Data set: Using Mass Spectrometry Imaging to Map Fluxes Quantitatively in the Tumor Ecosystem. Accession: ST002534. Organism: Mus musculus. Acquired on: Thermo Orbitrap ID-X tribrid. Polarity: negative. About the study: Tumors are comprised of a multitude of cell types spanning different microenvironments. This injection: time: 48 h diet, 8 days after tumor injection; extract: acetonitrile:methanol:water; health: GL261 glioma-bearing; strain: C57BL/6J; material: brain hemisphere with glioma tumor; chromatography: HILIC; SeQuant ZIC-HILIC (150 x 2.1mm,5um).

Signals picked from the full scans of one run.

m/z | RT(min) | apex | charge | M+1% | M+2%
282.963 | 8.09 | 2.1e3 | - | - | -
253.217 | 8.09 | 2.1e3 | - | - | -
423.042 | 8.09 | 2.0e3 | - | - | -
200.056 | 8.09 | 2.0e3 | - | - | -
341.039 | 8.09 | 1.7e3 | - | - | -
88.987 | 8.13 | 2.7e4 | 1 | 13 | 8
607.175 | 8.13 | 2.1e4 | 1 | 28 | -
226.942 | 8.13 | 1.2e4 | - | - | -
393.079 | 8.13 | 1.0e4 | - | - | -
166.054 | 8.13 | 9.6e3 | - | - | -
206.968 | 8.13 | 8.6e3 | - | - | -
370.978 | 8.13 | 8.0e3 | - | - | -
402.011 | 8.13 | 7.6e3 | - | - | -
443.061 | 8.13 | 5.4e3 | - | - | -
96.009 | 8.13 | 4.7e3 | - | - | -
77.970 | 8.13 | 3.9e3 | - | - | -
111.009 | 8.13 | 3.2e3 | - | - | -
588.071 | 8.13 | 3.0e3 | - | - | -
105.019 | 8.13 | 2.9e3 | - | - | -
513.022 | 8.13 | 2.5e3 | - | - | -
75.771 | 8.13 | 2.5e3 | - | - | -
226.036 | 8.13 | 2.1e3 | - | - | -
241.083 | 8.13 | 2.0e3 | - | - | -
219.051 | 8.13 | 2.0e3 | - | - | -
302.065 | 8.13 | 2.0e3 | - | - | -
102.020 | 8.13 | 1.9e3 | - | - | -
143.108 | 8.13 | 1.8e3 | - | - | -
288.950 | 8.13 | 1.8e3 | - | - | -
189.004 | 8.16 | 3.0e4 | 1 | 7 | -
295.067 | 8.16 | 2.0e4 | 1 | 8 | -
274.981 | 8.16 | 1.9e4 | 1 | 7 | -
205.035 | 8.16 | 1.1e4 | - | - | -
262.954 | 8.16 | 1.1e4 | - | - | -
129.019 | 8.16 | 1.0e4 | - | - | -
667.065 | 8.16 | 8.2e3 | 1 | 33 | 40
85.030 | 8.16 | 6.3e3 | - | - | -
178.051 | 8.16 | 4.9e3 | - | - | -
333.029 | 8.16 | 3.8e3 | - | - | -
265.057 | 8.16 | 3.8e3 | - | - | -
249.062 | 8.16 | 2.7e3 | - | - | -
140.966 | 8.16 | 2.6e3 | - | - | -
210.972 | 8.16 | 2.6e3 | - | - | -
186.965 | 8.16 | 1.9e3 | - | - | -
116.035 | 8.16 | 1.9e3 | - | - | -
277.057 | 8.16 | 1.6e3 | - | - | -
305.069 | 8.19 | 2.1e4 | 2 | 20 | -
196.938 | 8.19 | 1.6e4 | - | - | -
612.146 | 8.19 | 1.2e4 | 1 | 31 | -
479.048 | 8.19 | 1.0e4 | - | - | -
588.077 | 8.19 | 7.6e3 | - | - | -
289.068 | 8.19 | 5.1e3 | - | - | -
67.906 | 8.19 | 2.7e3 | - | - | -
380.015 | 8.19 | 2.0e3 | - | - | -
382.931 | 8.19 | 1.8e3 | - | - | -
501.030 | 8.19 | 1.7e3 | - | - | -
67.905 | 8.19 | 1.6e3 | - | - | -
79.957 | 8.22 | 2.6e4 | - | - | -
360.950 | 8.22 | 9.5e3 | - | - | -
94.990 | 8.22 | 7.0e3 | - | - | -
787.112 | 8.22 | 4.3e3 | - | - | -
176.960 | 8.22 | 3.7e3 | - | - | -
261.073 | 8.22 | 3.5e3 | - | - | -
270.926 | 8.22 | 3.1e3 | - | - | -
118.942 | 8.22 | 2.6e3 | - | - | -
271.058 | 8.22 | 2.4e3 | - | - | -
312.901 | 8.22 | 2.2e3 | - | - | -
252.915 | 8.22 | 2.0e3 | - | - | -
194.937 | 8.25 | 4.2e3 | - | - | -
154.966 | 8.25 | 2.0e3 | - | - | -
194.925 | 8.28 | 2.5e4 | 1 | 13 | 71
94.990 | 8.28 | 1.8e4 | - | - | -
76.969 | 8.28 | 6.0e3 | - | - | -
173.494 | 8.28 | 6.0e3 | - | - | -
98.964 | 8.28 | 5.5e3 | - | - | -
314.881 | 8.28 | 2.7e3 | - | - | -
265.021 | 8.28 | 2.5e3 | - | - | -
448.888 | 8.28 | 2.3e3 | - | - | -
98.956 | 8.32 | 3.3e4 | - | - | -
97.960 | 8.32 | 4.1e3 | - | - | -
187.025 | 8.32 | 2.6e3 | - | - | -
158.925 | 8.32 | 1.8e3 | - | - | -
191.019 | 8.35 | 2.6e4 | - | - | -
166.975 | 8.35 | 1.9e4 | - | - | -
548.867 | 8.35 | 9.2e3 | - | - | -
350.910 | 8.35 | 8.8e3 | - | - | -
176.926 | 8.35 | 7.9e3 | - | - | -
75.962 | 8.35 | 4.0e3 | - | - | -
274.920 | 8.35 | 3.8e3 | - | - | -
272.918 | 8.35 | 3.7e3 | - | - | -
538.861 | 8.35 | 3.1e3 | - | - | -
371.538 | 8.35 | 2.7e3 | - | - | -
353.005 | 8.35 | 2.7e3 | - | - | -
724.835 | 8.35 | 2.4e3 | - | - | -
242.931 | 8.35 | 1.6e3 | - | - | -
274.928 | 8.35 | 1.5e3 | - | - | -
214.937 | 8.38 | 2.6e4 | 1 | 13 | 12
94.990 | 8.38 | 2.6e4 | - | - | -
138.935 | 8.38 | 1.3e4 | - | - | -
726.798 | 8.38 | 6.8e3 | - | - | -
173.496 | 8.38 | 6.1e3 | - | - | -
99.020 | 8.38 | 3.0e3 | - | - | -
148.965 | 8.38 | 2.3e3 | - | - | -
115.004 | 8.38 | 2.0e3 | - | - | -
625.856 | 8.38 | 2.0e3 | - | - | -
266.938 | 8.38 | 1.7e3 | - | - | -
342.939 | 8.41 | 2.6e4 | - | - | -
350.911 | 8.41 | 8.6e3 | - | - | -
334.957 | 8.41 | 5.8e3 | - | - | -
351.311 | 8.41 | 3.6e3 | - | - | -
196.895 | 8.41 | 3.4e3 | - | - | -
174.041 | 8.41 | 3.2e3 | - | - | -
266.900 | 8.41 | 3.2e3 | - | - | -
92.025 | 8.41 | 2.7e3 | - | - | -
200.953 | 8.41 | 2.7e3 | - | - | -
254.923 | 8.41 | 2.4e3 | - | - | -
203.020 | 8.41 | 2.1e3 | - | - | -
637.829 | 8.41 | 2.1e3 | - | - | -
350.914 | 8.44 | 1.8e4 | - | - | -
702.852 | 8.44 | 4.4e3 | - | - | -
80.963 | 8.44 | 3.6e3 | - | - | -
87.003 | 8.44 | 2.7e3 | - | - | -
744.088 | 8.44 | 2.0e3 | - | - | -
528.892 | 8.44 | 2.0e3 | - | - | -
75.962 | 8.47 | 5.0e3 | - | - | -
106.965 | 8.47 | 4.9e3 | - | - | -
129.019 | 8.47 | 4.5e3 | - | - | -
352.924 | 8.47 | 4.0e3 | - | - | -
549.852 | 8.47 | 3.7e3 | - | - | -
281.052 | 8.47 | 2.5e3 | - | - | -
535.087 | 8.47 | 2.4e3 | - | - | -
548.851 | 8.47 | 1.7e3 | - | - | -
196.938 | 8.51 | 2.9e4 | - | - | -
275.018 | 8.51 | 1.1e4 | - | - | -
372.902 | 8.51 | 9.9e3 | - | - | -
158.950 | 8.51 | 9.1e3 | - | - | -
392.877 | 8.51 | 8.5e3 | - | - | -
450.983 | 8.51 | 5.0e3 | - | - | -
221.030 | 8.51 | 4.1e3 | - | - | -
550.827 | 8.51 | 3.8e3 | - | - | -
205.035 | 8.51 | 3.7e3 | - | - | -
702.842 | 8.51 | 3.6e3 | - | - | -
216.925 | 8.51 | 3.1e3 | - | - | -
374.878 | 8.51 | 3.0e3 | - | - | -
130.087 | 8.51 | 3.0e3 | - | - | -
75.009 | 8.51 | 2.8e3 | - | - | -
174.949 | 8.51 | 2.8e3 | - | - | -
91.040 | 8.51 | 2.6e3 | - | - | -
338.988 | 8.51 | 2.4e3 | - | - | -
608.886 | 8.51 | 1.9e3 | - | - | -
158.925 | 8.51 | 1.6e3 | - | - | -
617.983 | 8.54 | 1.2e4 | 1 | 14 | -
220.505 | 8.54 | 4.1e3 | - | - | -
200.953 | 8.54 | 2.9e3 | - | - | -
196.926 | 8.54 | 2.5e3 | - | - | -
626.842 | 8.54 | 2.4e3 | - | - | -
482.962 | 8.54 | 2.2e3 | - | - | -
362.051 | 8.54 | 1.9e3 | - | - | -
793.949 | 8.54 | 1.7e3 | - | - | -
173.949 | 8.54 | 1.5e3 | - | - | -
207.014 | 8.57 | 1.6e4 | 1 | 11 | -
87.009 | 8.57 | 1.1e4 | - | - | -
604.072 | 8.57 | 1.0e4 | 1 | 14 | -
111.007 | 8.57 | 6.1e3 | - | - | -
366.983 | 8.57 | 4.1e3 | - | - | -
80.965 | 8.57 | 2.7e3 | - | - | -
179.056 | 8.57 | 2.5e3 | - | - | -
77.970 | 8.57 | 2.2e3 | - | - | -
121.029 | 8.57 | 2.2e3 | - | - | -
87.008 | 8.60 | 1.4e4 | - | - | -
191.014 | 8.60 | 6.8e3 | - | - | -
78.961 | 8.60 | 4.8e3 | - | - | -
604.063 | 8.60 | 4.7e3 | - | - | -
174.964 | 8.60 | 3.7e3 | - | - | -
78.961 | 8.60 | 3.4e3 | - | - | -
74.025 | 8.60 | 2.6e3 | - | - | -
174.966 | 8.60 | 1.8e3 | - | - | -
156.955 | 8.60 | 1.5e3 | - | - | -
96.969 | 8.63 | 1.1e4 | - | - | -
99.926 | 8.63 | 1.1e4 | - | - | -
117.929 | 8.63 | 4.7e3 | - | - | -
98.025 | 8.63 | 4.2e3 | - | - | -
147.030 | 8.63 | 4.2e3 | - | - | -
117.019 | 8.63 | 2.6e3 | - | - | -
154.062 | 8.63 | 2.5e3 | - | - | -
100.926 | 8.63 | 2.0e3 | - | - | -
308.979 | 8.63 | 1.8e3 | - | - | -
189.040 | 8.63 | 1.5e3 | - | - | -
175.025 | 8.66 | 5.7e3 | - | - | -
126.905 | 8.70 | 1.1e4 | - | - | -
548.869 | 8.70 | 1.0e4 | - | - | -
116.927 | 8.70 | 3.8e3 | - | - | -
196.926 | 8.70 | 2.2e3 | - | - | -
212.913 | 8.70 | 2.1e3 | - | - | -
461.866 | 8.70 | 2.0e3 | - | - | -
626.834 | 8.70 | 1.9e3 | - | - | -
392.877 | 8.73 | 1.1e4 | - | - | -
92.022 | 8.73 | 6.0e3 | 1 | 11 | -
177.003 | 8.73 | 5.3e3 | - | - | -
102.056 | 8.73 | 5.0e3 | - | - | -
352.925 | 8.73 | 4.3e3 | - | - | -
